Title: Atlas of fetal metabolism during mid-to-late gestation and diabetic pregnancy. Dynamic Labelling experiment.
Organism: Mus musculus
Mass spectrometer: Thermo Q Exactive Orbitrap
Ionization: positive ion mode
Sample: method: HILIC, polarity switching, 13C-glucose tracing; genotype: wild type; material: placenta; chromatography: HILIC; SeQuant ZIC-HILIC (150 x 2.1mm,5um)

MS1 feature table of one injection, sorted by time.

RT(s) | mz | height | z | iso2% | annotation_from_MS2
522 | 204.0865 | 6.6e5 | 1 | 4 | C8H14NO5+
522 | 608.0873 | 5.2e5 | 1 | 12 |
522 | 231.0971 | 4.6e5 | 1 | - |
522 | 138.0548 | 3.0e5 | 1 | - | C7H8NO2+
522 | 630.0692 | 1.6e5 | 1 | 12 |
522 | 423.1297 | 1.6e5 | - | - |
522 | 216.0139 | 1.4e5 | - | - |
525 | 114.0663 | 1.8e5 | 1 | - |
525 | 324.0582 | 1.7e5 | - | - |
528 | 171.1126 | 6.8e5 | - | - | C8H15N2O2+
528 | 309.1648 | 1.6e5 | 1 | 12 |
532 | 234.0766 | 1.3e6 | 1 | 4 |
532 | 203.0524 | 2.8e5 | - | - |
535 | 250.0504 | 3.0e5 | 1 | 7 |
538 | 142.0263 | 3.5e6 | 1 | 1 |
538 | 283.0448 | 1.4e6 | 1 | - |
538 | 164.0081 | 3.9e5 | 1 | - |
538 | 353.1133 | 3.7e5 | 1 | 3 |
538 | 114.0915 | 3.4e5 | 1 | 5 |
538 | 424.0634 | 3.3e5 | - | - |
538 | 305.0266 | 2.9e5 | 1 | - |
538 | 131.1178 | 2.8e5 | 1 | 16 |
538 | 527.1569 | 1.3e5 | 1 | 6 |
541 | 276.1548 | 1.9e6 | 1 | - | C11H21N3O5 [M+H]+
551 | 104.1072 | 4.1e7 | 1 | - |
551 | 338.0753 | 1.4e5 | - | - |
554 | 104.1072 | 4.4e7 | 1 | - |
554 | 105.1105 | 2.4e6 | 1 | - |
554 | 79.0217 | 9.7e5 | - | - |
560 | 79.0218 | 9.1e5 | - | - |
560 | 324.0582 | 1.8e5 | - | - |
564 | 337.1708 | 1.3e5 | 1 | 13 |
567 | 309.1647 | 1.3e5 | 1 | 14 |
577 | 508.0017 | 1.2e6 | 1 | 4 |
577 | 175.1439 | 6.7e5 | 1 | - | C8H19N2O2+
577 | 405.0083 | 6.0e5 | 1 | 3 | C9H15N2O12P2+
577 | 484.1153 | 3.3e5 | 1 | 8 |
577 | 291.1291 | 2.0e5 | 1 | 14 | Argininosuccinic acid, C10H18N4O6 [M+H]+
577 | 529.9838 | 1.8e5 | 1 | 5 |
577 | 104.0709 | 1.8e5 | - | - |
